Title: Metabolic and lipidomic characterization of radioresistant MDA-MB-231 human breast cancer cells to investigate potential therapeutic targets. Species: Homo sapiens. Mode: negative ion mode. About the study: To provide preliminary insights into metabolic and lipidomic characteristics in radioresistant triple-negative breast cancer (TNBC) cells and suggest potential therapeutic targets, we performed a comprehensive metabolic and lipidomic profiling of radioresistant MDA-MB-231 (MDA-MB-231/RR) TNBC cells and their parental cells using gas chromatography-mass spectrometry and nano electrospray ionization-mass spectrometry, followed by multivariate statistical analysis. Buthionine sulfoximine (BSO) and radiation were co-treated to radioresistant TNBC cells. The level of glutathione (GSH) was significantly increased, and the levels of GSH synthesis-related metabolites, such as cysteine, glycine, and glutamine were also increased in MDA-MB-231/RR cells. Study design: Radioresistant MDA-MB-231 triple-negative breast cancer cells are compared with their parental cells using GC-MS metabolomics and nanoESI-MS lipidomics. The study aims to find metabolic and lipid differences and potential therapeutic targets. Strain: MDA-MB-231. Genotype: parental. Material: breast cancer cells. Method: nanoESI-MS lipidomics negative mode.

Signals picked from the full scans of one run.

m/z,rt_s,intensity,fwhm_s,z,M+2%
1040.3,32,3.4e3,5,-,-
615.5,32,2.8e3,2,-,-
821.7,32,2.4e3,4,-,-
759.1,33,4.7e3,13,-,-
590.2,33,4.0e3,6,-,-
1064.7,33,3.6e3,12,-,-
766.5,33,3.3e3,6,-,-
569.1,33,2.9e3,12,1,-
1062.4,33,2.9e3,5,1,-
886.6,33,5.3e3,2,-,-
589.1,33,4.3e3,12,-,-
810.3,33,3.6e3,18,-,-
889.5,33,3.5e3,4,1,-
1068.6,33,2.9e3,8,1,-
1038.0,33,2.6e3,7,1,-
746.5,33,2.5e3,5,-,-
804.5,33,2.4e3,5,-,-
639.8,33,2.4e3,2,-,-
818.5,33,6.0e3,14,-,-
607.2,33,4.8e3,3,-,-
560.0,33,4.8e3,13,-,-
560.3,33,4.4e3,5,-,-
566.8,33,4.0e3,7,-,-
790.1,33,3.4e3,3,-,-
1091.2,33,2.8e3,4,-,-
589.5,33,2.4e3,1,-,-
778.5,33,2.4e3,7,-,-
759.3,33,5.3e3,5,-,-
630.8,33,3.2e3,14,-,-
862.7,33,3.0e3,3,-,-
616.6,33,2.7e3,2,-,-
576.3,33,2.3e3,1,-,-
609.2,33,6.2e3,3,-,-
611.2,33,5.3e3,1,-,-
582.3,33,4.8e3,4,-,-
567.2,33,4.6e3,5,-,-
641.1,33,2.5e3,8,-,-
538.2,33,6.0e3,7,-,-
761.3,33,5.7e3,13,-,-
578.3,33,3.2e3,1,-,-
774.6,33,3.1e3,11,-,-
552.0,33,3.0e3,5,-,-
837.5,33,3.0e3,6,-,-
1067.8,33,2.9e3,7,1,-
844.5,33,2.7e3,4,-,-
836.2,33,2.7e3,3,-,-
886.6,33,5.6e3,6,-,-
616.0,33,5.4e3,5,-,-
560.4,33,5.3e3,7,-,-
538.9,33,5.0e3,4,-,-
809.3,33,4.1e3,10,-,-
861.7,33,4.0e3,3,-,-
617.1,33,3.7e3,10,-,-
1012.6,33,2.7e3,7,-,-
511.1,33,5.6e3,10,-,-
568.1,33,5.5e3,5,-,-
864.6,33,4.4e3,6,1,-
583.4,33,4.1e3,2,-,-
1043.7,33,3.0e3,3,-,-
750.5,33,2.7e3,2,-,-
773.6,33,2.4e3,6,-,-
599.9,33,2.4e3,2,-,-
606.7,34,4.3e3,1,-,-
719.6,34,4.0e3,3,-,-
597.2,34,3.3e3,4,-,-
576.1,34,3.1e3,7,-,-
812.5,34,2.4e3,8,-,-
623.2,34,2.3e3,3,-,-
785.1,34,5.1e3,4,-,-
757.7,34,4.0e3,3,-,-
580.1,34,3.6e3,9,-,-
576.4,34,2.5e3,1,-,-
587.7,34,4.5e3,5,-,-
614.0,34,3.4e3,11,-,-
812.3,34,3.2e3,5,-,-
722.5,34,2.8e3,6,-,-
549.8,34,2.6e3,1,-,-
811.3,34,2.4e3,7,-,-
835.3,34,6.0e3,1,-,-
808.8,34,4.8e3,8,-,-
612.1,34,4.8e3,11,-,-
834.1,34,3.3e3,6,-,-
810.8,34,3.0e3,4,-,-
857.5,34,2.3e3,1,-,-
747.6,34,6.1e3,6,-,-
596.3,34,5.6e3,12,-,-
590.1,34,4.1e3,6,-,-
540.0,34,3.4e3,13,-,-
613.6,34,2.8e3,2,-,-
1014.5,34,2.8e3,8,-,-
609.2,34,6.4e3,2,-,-
559.4,34,6.4e3,4,-,-
790.4,34,5.3e3,11,-,-
593.7,34,4.7e3,1,-,-
578.1,34,4.3e3,12,-,-
718.4,34,3.6e3,2,-,-
567.7,34,3.1e3,1,-,-
831.4,34,3.0e3,4,-,-
747.2,34,2.9e3,1,-,-
549.0,34,2.5e3,2,-,-
889.6,34,4.5e3,3,-,-
592.3,34,4.0e3,2,-,-
820.5,34,2.9e3,9,-,-
626.3,34,2.7e3,5,-,-
845.5,34,2.4e3,4,-,-
883.6,34,4.1e3,4,-,-
588.5,34,3.3e3,3,-,-
774.5,34,3.2e3,7,-,-
575.8,34,2.4e3,5,-,-
509.3,35,5.9e3,3,1,-
578.4,35,3.8e3,2,-,-
593.1,35,3.6e3,7,-,-
540.3,35,3.4e3,4,1,-
775.5,35,3.1e3,5,-,-
577.0,35,2.9e3,2,-,-
506.9,35,2.7e3,7,-,-
508.3,35,2.5e3,7,-,-
816.6,35,2.3e3,5,-,-
606.9,35,5.9e3,3,-,-
790.6,35,4.0e3,3,-,-
1066.3,35,4.0e3,2,-,-
844.5,35,3.2e3,3,-,-
616.5,35,3.0e3,1,-,-
1068.8,35,2.7e3,9,-,-
1064.0,35,2.7e3,3,-,-
863.6,35,6.2e3,3,-,-
567.4,35,4.2e3,1,-,-
617.1,35,3.1e3,10,-,-
775.7,35,2.9e3,2,-,-
617.6,35,2.3e3,4,-,-
819.5,35,4.2e3,6,-,-
750.5,35,3.2e3,5,-,-
512.1,35,2.7e3,7,-,-
630.3,35,2.6e3,8,-,-
648.4,35,2.3e3,5,-,-
583.0,35,6.2e3,10,-,-
608.1,35,5.9e3,12,-,-
718.6,35,4.6e3,3,-,-
550.2,35,3.3e3,5,-,-
837.6,35,2.9e3,13,-,-
748.9,35,2.5e3,1,-,-
578.9,35,2.4e3,4,-,-
748.6,35,4.5e3,4,1,-
589.8,35,2.9e3,3,-,-
773.6,35,2.8e3,6,-,-
1040.0,35,2.9e3,3,-,-
819.8,35,2.7e3,1,-,-
642.9,35,2.4e3,4,-,-
1044.6,35,2.4e3,9,1,-
783.4,35,2.4e3,3,-,-
833.6,35,3.8e3,8,-,-
634.2,35,2.7e3,16,-,-
719.6,35,2.7e3,3,1,-
864.2,35,2.6e3,1,-,-
859.5,35,2.4e3,4,-,-
1061.7,35,2.4e3,4,-,-
612.5,36,4.6e3,10,-,-
558.1,36,4.0e3,6,-,-
512.1,36,3.1e3,6,-,-
581.3,36,2.9e3,2,-,-
722.6,36,2.8e3,4,-,-
1065.5,36,3.4e3,8,-,-
614.8,36,3.1e3,4,-,-
608.4,36,6.2e3,5,-,-
630.9,36,3.6e3,7,-,-
1062.3,36,2.6e3,13,-,-
616.2,36,5.2e3,7,-,-
818.7,36,4.3e3,1,1,-
557.0,36,4.3e3,13,-,-
830.5,36,2.6e3,5,-,-
718.6,36,6.1e3,2,-,-
538.2,36,5.6e3,7,-,-
746.6,36,3.2e3,5,-,-
568.6,36,3.1e3,3,-,-
816.4,36,2.8e3,5,-,-
1043.3,36,2.7e3,4,-,-
763.4,36,2.6e3,1,1,-
583.5,36,5.5e3,7,-,-
595.0,36,4.9e3,13,-,-
632.3,36,3.4e3,5,-,-
1038.4,36,3.4e3,6,1,-
630.9,36,3.3e3,12,-,-
1062.6,36,3.0e3,17,-,-
794.5,36,3.0e3,8,1,-
838.6,36,2.8e3,4,-,-
578.4,36,2.8e3,1,-,-
598.1,36,2.6e3,20,-,-
722.5,36,2.6e3,3,-,-
590.8,36,2.4e3,3,-,-
842.4,36,2.4e3,3,-,-
757.8,36,4.5e3,7,-,-
510.7,36,4.2e3,5,-,-
537.9,36,4.8e3,7,-,-
748.5,36,4.6e3,6,-,-
606.3,36,4.0e3,6,-,-
776.6,36,3.2e3,9,-,-
804.5,36,3.0e3,4,-,-
1065.2,36,2.8e3,3,-,-
804.5,36,2.6e3,7,-,-
861.9,36,2.6e3,1,-,-
511.1,37,5.2e3,6,-,-
766.5,37,2.8e3,5,-,-
539.1,37,6.0e3,15,-,-
886.5,37,5.4e3,3,-,-
615.9,37,5.1e3,7,-,-
538.6,37,4.3e3,3,-,-
776.5,37,3.6e3,11,-,-
511.4,37,4.7e3,1,-,-
1040.5,37,4.1e3,4,-,-
580.5,37,3.2e3,6,-,-
812.4,37,2.9e3,7,1,-
593.2,37,2.9e3,4,-,-
1086.1,37,2.8e3,5,-,-
1088.5,37,2.8e3,2,-,-
591.7,37,2.5e3,2,-,-
1066.3,37,2.5e3,1,-,-
1043.0,37,2.3e3,1,-,-
747.6,37,5.9e3,5,-,-
615.3,37,3.8e3,10,-,-
806.3,37,3.5e3,4,-,-
624.3,37,2.5e3,6,-,-
861.6,37,4.0e3,3,-,-
844.5,37,3.1e3,3,-,-
1012.5,37,2.7e3,2,-,-
745.6,37,2.4e3,4,-,-
859.5,37,2.4e3,7,-,-
578.0,37,4.7e3,5,-,-
837.4,37,3.2e3,2,-,-
806.0,37,3.1e3,2,-,-
533.5,37,2.9e3,6,-,-
1043.9,37,2.7e3,3,-,-
749.7,37,2.6e3,1,-,-
863.6,37,6.3e3,2,-,-
888.6,37,4.1e3,7,-,-
784.0,37,3.8e3,4,-,-
810.1,37,3.7e3,22,-,-
1014.7,37,3.2e3,4,-,-
732.6,37,2.4e3,2,1,-
606.8,38,4.2e3,1,-,-
591.1,38,3.3e3,6,-,-
844.5,38,2.9e3,5,-,-
552.1,38,2.8e3,5,-,-
640.1,38,2.6e3,6,-,-
642.1,38,2.4e3,7,-,-
748.7,38,4.6e3,2,-,-
1064.8,38,3.1e3,15,-,-
579.2,38,2.6e3,9,-,-
814.4,38,2.6e3,6,1,-
818.9,38,2.5e3,2,-,-
718.7,38,4.8e3,5,-,-
784.7,38,4.6e3,5,-,-
792.6,38,3.1e3,2,1,-
549.1,38,2.9e3,12,-,-
783.4,38,2.7e3,4,-,-
831.0,38,2.7e3,3,-,-
792.2,38,2.5e3,4,1,-
911.6,38,2.4e3,5,-,-
592.0,38,4.0e3,4,-,-
833.6,38,3.7e3,4,-,-
809.4,38,3.7e3,4,-,-
1041.8,38,3.0e3,12,-,-
1063.7,38,2.6e3,4,-,-
577.3,38,2.5e3,6,-,-
1086.6,38,2.5e3,7,-,-
634.5,38,2.4e3,17,-,-
596.2,38,5.6e3,8,-,-
595.2,38,5.5e3,3,-,-
613.1,38,4.2e3,6,-,-
595.6,38,3.4e3,1,-,-
616.8,38,3.4e3,4,-,-
1067.8,38,3.2e3,10,-,-
508.5,38,3.1e3,4,-,-
820.6,38,2.8e3,3,1,-
635.0,38,2.6e3,10,-,-
567.1,38,4.7e3,10,-,-
640.0,38,3.0e3,4,-,-
777.5,38,2.8e3,8,-,-
1044.2,38,2.6e3,12,-,-
1088.8,38,2.4e3,6,1,-
1088.4,38,2.4e3,11,-,-
1040.6,38,3.4e3,14,-,-
507.1,38,3.3e3,2,-,-
766.5,38,2.6e3,4,-,-
599.6,38,2.6e3,14,-,-
835.6,38,6.3e3,12,1,-
612.3,38,5.6e3,3,-,-
806.3,38,3.8e3,7,-,-
775.5,38,3.4e3,5,-,-
621.2,38,2.7e3,2,-,-
624.2,38,2.4e3,13,-,-
609.6,39,5.7e3,6,-,-
790.4,39,5.4e3,6,-,-
834.5,39,4.9e3,9,-,-
551.1,39,4.2e3,5,-,-
864.8,39,3.9e3,2,1,-
510.1,39,3.3e3,2,-,-
622.1,39,2.8e3,6,-,-
1039.8,39,2.6e3,10,-,-
1042.3,39,2.6e3,6,1,-
621.0,39,2.5e3,13,-,-
732.3,39,2.5e3,11,-,-
764.5,39,2.4e3,4,-,-
606.9,39,5.4e3,11,-,-
589.3,39,4.1e3,1,-,-
616.4,39,4.0e3,2,-,-
1014.3,39,3.0e3,2,1,-
831.4,39,2.7e3,9,-,-
1012.4,39,2.6e3,13,-,-
774.8,39,2.3e3,2,-,-
861.7,39,4.1e3,3,-,-
632.8,39,3.5e3,11,-,-
889.6,39,3.4e3,5,-,-
777.4,39,3.0e3,3,-,-
617.0,39,2.8e3,9,-,-
576.0,39,2.8e3,4,-,-
576.1,39,2.7e3,5,-,-
1012.7,39,2.6e3,7,-,-
1063.9,39,2.6e3,4,-,-
772.5,39,2.5e3,7,1,-
749.5,39,2.3e3,7,-,-
558.5,39,5.8e3,6,-,-
534.1,39,3.6e3,7,-,-
831.6,39,3.5e3,9,-,-
804.5,39,3.4e3,4,-,-
614.0,39,3.4e3,12,-,-
750.5,39,3.3e3,3,-,-
816.5,39,2.9e3,8,-,-
1087.5,39,2.7e3,3,-,-
986.4,39,2.6e3,7,-,-
789.3,39,6.0e3,16,-,-
1066.0,39,3.2e3,6,-,-
635.1,39,3.0e3,5,-,-
1039.3,39,3.0e3,29,-,-
1060.6,39,2.6e3,11,-,-
1087.8,39,2.5e3,21,-,-
746.5,39,2.3e3,6,-,-
511.1,39,5.3e3,7,-,-
1040.5,39,3.4e3,3,-,-
1042.6,39,3.3e3,4,-,-
792.5,39,2.9e3,11,-,-
1068.5,39,2.8e3,6,-,-
600.1,39,2.7e3,10,-,-
507.1,39,2.5e3,7,-,-
789.6,39,6.1e3,10,-,-
861.5,39,3.6e3,3,1,-
633.2,39,3.0e3,4,-,-
863.8,39,5.4e3,1,-,-
776.6,39,3.2e3,7,-,-
805.9,39,2.7e3,1,-,-
618.2,39,2.5e3,6,-,-
540.2,40,4.1e3,10,-,-
533.2,40,3.9e3,3,-,-
762.4,40,3.4e3,5,-,-
719.8,40,2.8e3,1,-,-
598.1,40,2.7e3,16,-,-
590.1,40,3.9e3,8,-,-
577.9,40,3.5e3,3,-,-
614.7,40,3.0e3,8,-,-
593.3,40,2.8e3,3,-,-
792.7,40,2.8e3,2,-,-
810.8,40,3.4e3,6,-,-
1039.5,40,3.2e3,8,-,-
1067.2,40,3.2e3,7,-,-
534.4,40,5.3e3,4,-,-
808.5,40,4.4e3,4,-,-
581.1,40,3.1e3,8,-,-
539.2,40,5.8e3,8,-,-
761.6,40,5.5e3,3,-,-
568.2,40,5.4e3,9,-,-
718.5,40,4.7e3,4,-,-
886.7,40,4.6e3,2,-,-
719.6,40,3.8e3,8,-,-
883.6,40,3.4e3,8,-,-
597.3,40,3.3e3,7,-,-
1088.3,40,2.6e3,1,1,-
789.8,40,5.1e3,4,-,-
835.8,40,5.0e3,1,1,-
758.4,40,4.5e3,4,-,-
776.6,40,3.7e3,8,-,-
632.7,40,2.8e3,2,-,-
865.5,40,2.5e3,3,-,-
1042.2,40,2.4e3,3,-,-
809.2,40,3.9e3,3,-,-
889.7,40,3.4e3,3,-,-
835.6,40,5.6e3,9,-,-
589.0,40,4.1e3,11,-,-
1038.8,40,3.0e3,2,-,-
774.6,40,2.9e3,6,-,-
750.6,40,2.7e3,3,1,-
833.1,40,2.7e3,10,-,-
744.6,40,2.6e3,6,-,-
846.5,40,2.3e3,6,-,-
592.1,41,4.5e3,7,-,-
812.4,41,3.8e3,6,-,-
581.2,41,3.4e3,12,-,-
589.9,41,3.3e3,5,-,-
510.1,41,3.1e3,6,-,-
1062.6,41,2.8e3,9,-,-
578.7,41,2.6e3,5,-,-
758.1,41,4.7e3,16,-,-
